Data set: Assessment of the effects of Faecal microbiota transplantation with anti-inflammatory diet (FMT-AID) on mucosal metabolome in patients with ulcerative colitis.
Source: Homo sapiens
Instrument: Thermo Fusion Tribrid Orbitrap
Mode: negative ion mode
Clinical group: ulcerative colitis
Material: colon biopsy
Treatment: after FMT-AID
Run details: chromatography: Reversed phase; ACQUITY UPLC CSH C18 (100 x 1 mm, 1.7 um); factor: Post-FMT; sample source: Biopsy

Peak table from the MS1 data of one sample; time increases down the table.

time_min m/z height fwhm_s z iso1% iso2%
10.62 744.5657 4.5e4 31 1 50 -
10.62 89.3975 4.3e4 38 - - -
10.62 309.2440 3.6e4 7 - - -
10.62 437.2918 2.6e4 7 - - -
10.62 327.2333 2.6e4 10 - - -
10.62 480.3007 2.2e4 21 - - -
10.62 854.5924 2.2e4 44 - - -
10.62 404.1677 1.7e4 12 - - -
10.62 659.5154 1.6e4 19 - - -
10.62 721.5032 1.5e4 7 - - -
10.62 792.5338 1.2e4 17 - - -
10.65 305.1764 1.7e5 14 1 18 -
10.65 447.0930 1.4e5 5 - - -
10.65 445.3321 3.3e4 36 - - -
10.65 123.0087 1.1e4 16 - - -
10.68 532.3033 1.1e5 9 1 26 -
10.68 418.3104 7.5e4 14 1 27 32
10.68 539.4332 6.1e4 10 1 36 -
10.68 428.3391 5.3e4 14 - - -
10.68 564.2417 4.2e4 9 - - -
10.68 421.2547 3.9e4 10 - - -
10.68 503.2661 2.4e4 74 - - -
10.68 373.2368 2.2e4 7 - - -
10.68 570.5010 1.7e4 21 - - -
10.68 131.0349 1.6e4 70 - - -
10.68 262.8403 1.6e4 7 - - -
10.71 293.1763 1.7e5 10 - - -
10.71 239.0600 7.7e4 9 - - -
10.71 333.1845 7.3e4 9 - - -
10.71 365.3432 4.7e4 31 - - -
10.71 464.2977 4.2e4 7 - - -
10.71 405.1749 3.6e4 9 - - -
10.71 335.2963 2.5e4 17 - - -
10.71 572.4841 2.0e4 35 - - -
10.71 396.3492 1.9e4 15 - - -
10.71 195.1391 1.6e4 35 - - -
10.71 263.1658 1.1e4 19 - - -
10.74 447.3340 1.2e5 10 1 24 -
10.74 600.2051 9.5e4 9 - - -
10.74 544.2675 5.9e4 14 - - -
10.74 496.3426 5.5e4 12 1 24 -
10.74 239.1291 5.2e4 45 - - -
10.74 277.1450 4.7e4 14 - - -
10.74 594.3974 4.4e4 7 - - -
10.74 442.1675 4.3e4 9 - - -
10.74 511.4744 3.7e4 9 - - -
10.74 636.2545 3.5e4 7 - - -
10.74 391.2088 2.6e4 7 - - -
10.74 353.1648 2.5e4 7 - - -
10.74 576.2047 2.1e4 10 - - -
10.74 257.1398 1.8e4 43 - - -
10.76 526.3160 1.8e5 7 - - -
10.76 301.2389 1.3e5 10 1 17 -
10.76 323.2209 7.1e4 12 - - -
10.76 403.1646 6.9e4 12 - - -
10.76 494.3267 6.4e4 10 - - -
10.76 384.1619 3.0e4 12 - - -
10.76 325.1959 2.0e4 17 - - -
10.76 400.1568 1.5e4 7 - - -
10.79 436.3443 1.8e5 7 1 28 -
10.79 333.2805 1.5e5 14 1 19 -
10.79 243.1969 1.0e5 10 - - -
10.79 313.2389 8.9e4 10 - - -
10.79 265.1576 8.6e4 140 - - -
10.79 581.5276 7.9e4 33 1 36 -
10.79 438.2637 5.3e4 10 - - -
10.79 609.5590 2.6e4 52 - - -
10.79 339.1744 2.4e4 84 - - -
10.82 299.2235 2.3e5 12 1 17 -
10.82 375.2396 1.8e5 28 1 21 -
10.82 464.2800 1.4e5 12 - - -
10.82 747.4014 1.1e5 7 1 40 -
10.82 489.2619 9.2e4 7 - - -
10.82 415.2476 7.2e4 9 - - -
10.82 391.2894 6.3e4 41 1 25 -
10.82 562.3899 1.5e4 9 - - -
10.82 852.5791 1.5e4 10 - - -
10.85 333.2208 1.9e5 10 1 20 30
10.85 709.4093 1.1e5 7 - - -
10.85 554.3841 5.7e4 9 - - -
10.85 614.3482 4.6e4 7 - - -
10.85 632.3199 3.9e4 12 - - -
10.85 351.1870 3.2e4 10 - - -
10.85 504.3110 2.3e4 17 - - -
10.85 491.3603 2.1e4 97 - - -
10.85 448.3445 2.1e4 36 - - -
10.85 369.3017 1.7e4 16 - - -
10.85 291.1645 1.2e4 9 - - -
10.88 367.2473 8.0e4 10 - - -
10.88 528.2750 6.6e4 5 - - -
10.88 594.2829 5.2e4 7 1 39 -
10.88 367.2861 4.0e4 35 - - -
10.88 321.2206 3.2e4 76 - - -
10.88 727.4200 2.4e4 7 - - -
10.88 382.1825 1.8e4 9 - - -
10.88 435.2888 1.6e4 102 - - -
10.88 560.4643 1.5e4 28 - - -
10.91 329.2702 1.0e5 12 1 15 -
10.91 567.5371 4.1e4 10 - - -
10.91 662.4787 3.4e4 22 1 36 -
10.91 431.1958 3.0e4 12 - - -
10.91 399.1853 2.8e4 14 - - -
10.91 650.4602 2.4e4 9 - - -
10.91 311.1795 2.0e4 10 - - -
10.91 207.0511 1.3e4 26 - - -
10.91 686.5152 1.3e4 10 - - -
10.94 351.2523 1.0e5 12 1 18 -
10.94 552.3320 9.4e4 9 - - -
10.94 590.3482 9.0e4 7 1 31 -
10.94 537.4174 6.7e4 14 1 31 -
10.94 720.4995 5.0e4 26 1 38 -
10.94 558.4674 4.9e4 36 - - -
10.94 598.5067 4.0e4 21 - - -
10.94 736.5308 3.1e4 83 - - -
10.94 319.1920 3.1e4 24 - - -
10.94 381.1959 2.9e4 17 - - -
10.94 719.5362 2.8e4 17 - - -
10.94 385.3119 2.4e4 12 - - -
10.94 412.1931 2.3e4 12 - - -
10.94 669.4611 1.6e4 9 - - -
10.94 465.3595 1.6e4 28 - - -
10.94 585.5310 1.3e4 17 - - -
10.97 570.4673 1.1e5 31 1 36 22
10.97 617.4188 7.1e4 10 1 36 -
10.97 570.2831 5.7e4 7 - - -
10.97 512.3392 3.8e4 7 - - -
10.97 465.2828 3.3e4 16 - - -
10.97 585.4864 3.2e4 36 - - -
10.97 367.2319 2.9e4 69 - - -
10.97 654.4424 2.5e4 36 1 56 -
10.97 774.5475 2.3e4 38 1 77 -
10.97 359.0350 2.3e4 70 - - -
10.97 736.4948 1.6e4 9 - - -
10.97 602.4554 1.4e4 10 - - -
10.97 339.2127 1.4e4 19 - - -
10.97 227.1291 1.1e4 21 - - -
11.00 762.5103 9.7e4 28 1 44 -
11.00 539.4333 7.7e4 12 1 33 -
11.00 449.2683 7.4e4 128 - - -
11.00 597.4865 7.1e4 29 1 27 -
11.00 434.2688 6.6e4 7 - - -
11.00 275.1691 6.4e4 111 - - -
11.00 666.4424 5.9e4 31 1 41 -
11.00 117.0191 5.8e4 55 - - -
11.00 772.5313 5.1e4 28 1 55 -
11.00 166.9986 4.2e4 57 - - -
11.00 511.3054 2.2e4 112 - - -
11.00 588.4780 2.2e4 19 - - -
11.00 166.0145 1.8e4 60 - - -
11.00 165.0193 1.7e4 62 - - -
11.00 339.2541 1.7e4 9 - - -
11.00 672.4987 1.4e4 16 - - -
11.00 688.4016 1.3e4 9 - - -
11.02 398.3285 5.8e4 9 - - -
11.02 534.3209 3.4e4 9 - - -
11.02 557.4588 2.8e4 43 - - -
11.02 559.4738 2.7e4 52 - - -
11.02 325.1958 2.6e4 33 - - -
11.02 327.2911 2.3e4 19 - - -
11.02 80.2801 2.2e4 31 - - -
11.02 283.1092 1.9e4 10 - - -
11.02 750.5460 1.9e4 17 - - -
11.02 484.2771 1.8e4 113 - - -
11.02 325.2751 1.8e4 9 - - -
11.02 514.2797 1.7e4 62 - - -
11.02 789.5864 1.6e4 19 - - -
11.02 135.0301 1.5e4 43 - - -
11.02 433.2732 1.2e4 29 - - -
11.02 556.4959 1.1e4 10 - - -
11.05 530.3034 1.9e5 10 - - -
11.05 512.3005 1.4e5 10 1 22 -
11.05 480.3108 8.6e4 7 - - -
11.05 325.2386 6.7e4 10 - - -
11.05 626.2782 6.5e4 5 - - -
11.05 581.2566 6.0e4 10 1 30 -
11.05 557.3223 5.3e4 5 - - -
11.05 532.3002 5.2e4 7 - - -
11.05 349.2755 3.6e4 7 - - -
11.05 412.3442 1.3e4 7 - - -
11.08 422.2688 1.1e5 7 - - -
11.08 467.3753 7.3e4 16 1 28 -
11.08 478.3144 4.7e4 7 - - -
11.08 115.9229 4.3e4 45 - - -
11.08 168.0302 1.9e4 99 - - -
11.08 133.0141 1.9e4 46 - - -
11.08 180.0302 1.4e4 43 - - -
11.08 312.9930 1.1e4 39 - - -
11.11 271.2284 1.5e5 9 - - -
11.11 520.2672 7.7e4 7 - - -
11.11 578.2206 6.4e4 7 - - -
11.11 429.1803 5.2e4 10 - - -
11.11 494.3628 4.6e4 12 - - -
11.11 257.2127 4.4e4 12 - - -
11.11 379.1804 4.0e4 9 - - -
11.11 563.5057 3.3e4 9 - - -
11.11 451.2839 2.6e4 137 - - -
11.11 555.2740 2.1e4 124 - - -
11.11 339.2128 1.7e4 51 - - -
11.11 199.0976 1.3e4 50 - - -
11.11 194.0459 1.3e4 26 - - -
